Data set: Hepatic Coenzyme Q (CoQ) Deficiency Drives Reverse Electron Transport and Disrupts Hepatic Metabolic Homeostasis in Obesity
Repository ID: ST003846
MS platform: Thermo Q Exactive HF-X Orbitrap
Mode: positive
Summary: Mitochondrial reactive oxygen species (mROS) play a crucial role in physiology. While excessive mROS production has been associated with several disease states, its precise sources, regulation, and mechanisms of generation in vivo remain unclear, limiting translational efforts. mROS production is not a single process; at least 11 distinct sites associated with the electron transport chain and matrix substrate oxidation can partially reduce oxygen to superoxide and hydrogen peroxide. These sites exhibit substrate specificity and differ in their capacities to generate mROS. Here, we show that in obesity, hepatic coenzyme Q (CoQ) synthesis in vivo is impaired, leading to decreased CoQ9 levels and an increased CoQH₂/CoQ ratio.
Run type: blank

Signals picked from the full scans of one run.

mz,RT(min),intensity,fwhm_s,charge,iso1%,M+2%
123.085,15.65,4.6e4,343,-,-,-
430.162,15.68,9.4e4,121,-,-,-
136.062,15.68,3.3e4,364,-,-,-
297.022,15.68,3.2e4,68,-,-,-
501.199,15.70,4.2e4,56,-,-,-
223.097,15.70,4.0e4,144,-,-,-
386.124,15.72,4.9e4,342,-,-,-
205.086,15.75,2.9e5,382,-,-,-
89.080,15.75,3.8e4,341,-,-,-
124.087,15.77,6.5e4,26,-,-,-
74.061,15.77,5.2e4,220,-,-,-
120.012,15.81,5.5e4,80,-,-,-
243.134,15.81,3.7e4,70,-,-,-
161.024,15.84,7.4e4,140,-,-,-
263.056,15.84,6.6e4,325,-,-,-
282.048,15.84,4.8e4,86,-,-,-
235.061,15.84,3.3e4,168,-,-,-
289.071,15.86,4.4e4,352,-,-,-
281.048,15.88,4.7e5,144,1,6,8
359.125,15.88,1.7e5,388,-,-,-
119.086,15.88,3.5e4,160,-,-,-
263.038,15.91,2.6e5,121,-,-,-
124.087,15.91,6.3e4,11,-,-,-
206.089,15.91,4.2e4,172,-,-,-
259.061,15.91,3.9e4,166,-,-,-
172.097,15.91,3.8e4,167,-,-,-
237.164,15.93,5.3e4,164,1,20,-
150.027,16.00,7.5e4,204,-,-,-
261.077,16.00,4.5e4,170,-,-,-
100.076,16.00,4.4e4,170,-,-,-
155.070,16.02,3.7e4,152,-,-,-
240.998,16.05,1.1e5,147,-,-,-
197.989,16.05,7.7e4,134,-,-,-
130.967,16.07,5.8e4,293,-,-,-
240.005,16.07,5.6e4,140,-,-,-
195.088,16.07,5.6e4,160,-,-,-
254.975,16.09,6.3e4,154,-,-,-
220.991,16.12,7.2e4,143,-,-,-
174.973,16.14,8.2e4,138,-,-,-
124.087,16.17,6.3e4,27,-,-,-
101.116,16.17,3.6e4,353,-,-,-
239.002,16.28,1.7e6,147,-,-,-
240.001,16.28,1.7e5,146,-,-,-
231.066,16.28,9.9e4,158,-,-,-
359.026,16.31,6.6e4,100,-,-,-
88.076,16.46,8.4e5,628,-,-,-
131.086,16.53,4.6e4,236,-,-,-
124.087,16.65,5.6e4,9,-,-,-
274.932,16.73,7.3e4,123,-,-,-
100.113,17.20,4.7e5,623,-,-,-
123.056,17.34,2.3e5,164,-,-,-
352.909,17.66,4.0e4,118,1,22,-
91.055,17.68,8.9e4,153,-,-,-
313.143,17.70,1.8e5,28,1,20,-
171.138,17.70,5.2e4,157,-,-,-
420.332,17.70,3.9e4,28,-,-,-
208.991,17.70,3.3e4,138,-,-,-
229.050,17.73,1.4e5,157,-,-,-
335.125,17.73,6.3e4,98,-,-,-
381.298,17.75,1.8e5,13,1,27,-
247.227,17.75,4.4e4,59,-,-,-
316.979,17.77,1.6e5,137,-,-,-
163.076,17.77,5.8e4,197,-,-,-
388.342,17.77,3.4e4,12,1,26,-
371.316,17.80,2.6e5,12,1,21,-
391.284,17.80,2.3e5,13,1,24,-
413.266,17.80,1.9e5,13,1,25,-
151.123,17.80,1.7e5,292,-,-,-
393.297,17.80,1.4e5,13,1,26,-
149.060,17.80,5.2e4,153,-,-,-
149.931,17.80,3.5e4,117,-,-,-
136.073,17.82,8.4e4,143,-,-,-
338.342,17.82,3.9e4,10,-,-,-
441.298,17.84,4.0e4,11,1,25,-
419.316,17.84,3.8e4,12,1,33,-
147.931,17.84,3.5e4,129,-,-,-
301.141,17.87,1.4e5,168,-,-,-
137.108,17.92,3.0e5,829,-,-,-
358.368,17.95,1.6e5,13,1,24,-
142.123,17.95,4.5e4,282,-,-,-
128.107,18.04,4.9e4,495,-,-,-
242.973,18.16,3.5e4,90,-,-,-
120.081,18.21,1.4e5,81,-,-,-
256.300,18.24,1.5e5,23,1,17,-
205.170,18.26,4.3e4,48,-,-,-
165.139,18.29,6.8e4,160,-,-,-
191.154,18.33,7.7e4,138,1,16,-
177.139,18.41,1.4e5,195,-,-,-
194.079,18.53,3.5e4,113,-,-,-
647.559,18.57,4.1e4,29,-,-,-
121.966,18.65,6.7e5,198,-,-,-
162.993,18.73,4.9e4,88,-,-,-
254.071,18.82,2.2e5,106,-,-,-
324.846,18.84,1.5e5,60,1,7,-
240.056,18.84,8.6e4,101,-,-,-
343.004,18.84,4.9e4,66,-,-,-
345.002,18.84,4.4e4,64,-,-,-
175.123,18.87,5.5e4,158,-,-,-
233.915,18.90,1.2e6,76,-,-,-
186.009,18.90,8.8e5,96,1,7,44
276.940,18.90,2.6e5,61,-,-,-
322.847,18.90,1.1e5,63,1,10,-
278.938,18.90,6.0e4,59,-,-,-
235.913,18.92,1.0e6,77,1,5,21
274.941,18.92,2.9e5,64,-,-,-
210.899,18.92,1.3e5,79,-,-,-
212.897,18.92,1.1e5,77,-,-,-
192.888,18.92,5.1e4,67,-,-,-
194.886,18.92,4.7e4,73,-,-,-
256.070,18.94,9.5e4,103,-,-,-
265.116,18.94,5.3e4,152,-,-,-
242.054,18.94,4.3e4,80,-,-,-
179.035,18.99,1.6e5,44,-,-,-
181.033,18.99,7.8e4,44,-,-,-
227.035,18.99,6.8e4,64,-,-,-
129.052,19.01,4.2e4,159,-,-,-
234.918,19.03,8.7e4,120,-,-,-
326.844,19.03,6.2e4,61,-,-,-
240.181,19.13,3.6e4,101,-,-,-
173.079,19.15,1.6e6,154,-,-,-
152.949,19.32,6.5e4,108,-,-,-
700.627,19.38,4.8e4,145,-,-,-
174.082,19.40,1.0e5,154,-,-,-
130.159,19.52,4.0e5,50,1,8,-
168.946,19.52,4.2e4,205,-,-,-
705.583,19.71,5.4e4,105,-,-,-
178.123,20.25,1.2e6,22,1,11,-
196.181,20.31,6.2e4,25,-,-,-
741.654,20.31,3.4e4,164,-,-,-
158.154,20.70,5.4e4,340,-,-,-
102.128,21.40,2.1e5,18,-,-,-
129.102,21.47,3.4e5,14,1,6,-
170.129,21.49,6.2e4,18,-,-,-
385.254,21.64,3.6e4,18,-,-,-
297.202,21.66,5.2e5,24,1,12,-
341.228,21.66,1.3e5,21,1,15,-
269.966,21.68,3.5e5,16,-,-,-
253.176,21.68,2.4e5,43,-,-,-
305.943,21.68,5.3e4,18,-,-,-
157.029,21.68,5.1e4,24,-,-,-
271.964,21.71,7.0e4,18,-,-,-
203.035,21.71,5.9e4,34,-,-,-
303.945,21.71,4.8e4,18,-,-,-
198.055,21.71,3.8e4,22,-,-,-
179.035,21.73,2.6e6,21,1,4,40
267.968,21.73,3.9e5,16,-,-,-
120.982,21.75,5.7e4,24,-,-,-
180.033,21.75,3.5e4,20,-,-,-
138.993,21.78,4.2e4,46,-,-,-
